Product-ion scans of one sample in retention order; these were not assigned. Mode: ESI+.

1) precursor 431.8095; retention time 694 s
> 20 %	89.0604, 105.0340, 175.0756, 219.1017
5–20 %	133.0862, 176.0789, 254.2480, 272.2582, 316.2842, 360.3113

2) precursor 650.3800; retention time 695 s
> 20 %	105.0339, 175.0755, 219.1016
5–20 %	133.0861, 176.0786, 220.1048

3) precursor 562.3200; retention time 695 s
> 20 %	105.0339, 175.0754, 219.1015
5–20 %	89.0603, 133.0860, 176.0786
≤ 5 %	220.1048

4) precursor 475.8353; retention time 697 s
> 20 %	89.0603, 105.0339, 175.0754, 219.1015
5–20 %	133.0860, 176.0787, 316.2840, 360.3106
≤ 5 %	386.3262, 404.3367

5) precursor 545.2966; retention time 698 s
> 20 %	105.0339, 175.0754, 219.1015
5–20 %	89.0603, 176.0786, 220.1048
≤ 5 %	106.0372, 133.0860

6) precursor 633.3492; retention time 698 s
> 20 %	89.0603, 105.0339, 175.0755, 219.1015
5–20 %	106.0372, 133.0861, 176.0787, 220.1049

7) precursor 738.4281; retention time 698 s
> 20 %	89.0603, 105.0339, 175.0754, 219.1015
5–20 %	113.0601, 133.0861, 176.0787, 220.1049

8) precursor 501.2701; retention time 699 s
> 20 %	105.0339, 175.0754, 219.1014
5–20 %	89.0603, 106.0371, 176.0786
≤ 5 %	220.1047

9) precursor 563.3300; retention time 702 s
> 20 %	105.0339, 175.0755, 219.1016
5–20 %	89.0603, 176.0787
≤ 5 %	133.0861

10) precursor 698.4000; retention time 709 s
> 20 %	113.0601, 133.0861
5–20 %	105.0340, 114.0635, 197.0811, 199.0964, 241.1066, 243.1225, 353.1960, 593.3156

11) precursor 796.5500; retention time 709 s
> 20 %	113.0601, 796.5391
5–20 %	133.0861, 181.0860
≤ 5 %	153.0910, 167.0702, 177.1123, 732.4227, 762.4316, 763.4365

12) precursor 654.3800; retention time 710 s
> 20 %	113.0601, 133.0861, 243.1225
5–20 %	105.0339, 114.0633, 153.0910, 167.0704, 197.0806, 199.0965, 241.1064

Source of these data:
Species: Theonella swinhoei
Mass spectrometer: Q Exactive
Strain: yellow chemotype
Project: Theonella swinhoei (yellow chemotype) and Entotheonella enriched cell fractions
